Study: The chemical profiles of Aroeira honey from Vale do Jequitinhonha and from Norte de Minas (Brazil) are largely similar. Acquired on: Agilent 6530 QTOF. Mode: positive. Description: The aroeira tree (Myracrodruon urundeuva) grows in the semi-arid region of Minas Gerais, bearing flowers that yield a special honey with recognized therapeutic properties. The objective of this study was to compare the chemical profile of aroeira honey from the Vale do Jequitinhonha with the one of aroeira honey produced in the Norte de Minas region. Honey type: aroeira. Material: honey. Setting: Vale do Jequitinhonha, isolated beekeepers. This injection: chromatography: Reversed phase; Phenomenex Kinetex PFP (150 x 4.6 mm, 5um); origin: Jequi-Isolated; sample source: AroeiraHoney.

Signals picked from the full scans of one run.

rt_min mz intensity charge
9.78 154.978 1.1e3 -
9.79 289.124 1.2e3 -
9.79 299.138 9.1e2 -
9.79 127.074 9.0e2 -
9.80 267.118 1.3e3 -
9.80 109.077 1.2e3 -
9.80 162.112 1.1e3 -
9.81 415.255 2.1e3 1
9.81 333.154 2.1e3 -
9.81 311.111 1.4e3 -
9.81 123.081 1.1e3 -
9.82 309.162 2.4e3 -
9.82 367.075 1.6e3 -
9.82 432.280 1.5e3 -
9.83 309.157 2.3e3 -
9.83 243.112 2.1e3 -
9.83 349.097 1.7e3 1
9.83 265.022 1.2e3 -
9.83 195.093 1.2e3 -
9.83 136.113 1.1e3 -
9.83 213.105 9.3e2 -
9.83 284.111 1.5e3 -
9.83 313.123 8.9e2 -
9.84 324.135 3.3e3 -
9.84 381.138 3.1e3 -
9.84 229.100 1.1e3 -
9.84 297.099 1.0e3 -
9.84 120.907 1.0e3 -
9.85 109.068 1.4e3 -
9.85 335.104 1.4e3 -
9.87 273.123 2.3e3 -
9.87 293.131 1.1e3 -
9.87 166.959 9.7e2 -
9.87 477.822 9.4e2 -
9.88 451.216 2.2e3 -
9.88 201.124 1.1e3 -
9.88 239.125 9.0e2 -
9.88 161.068 2.2e3 -
9.89 108.080 2.1e3 -
9.89 361.121 1.9e3 -
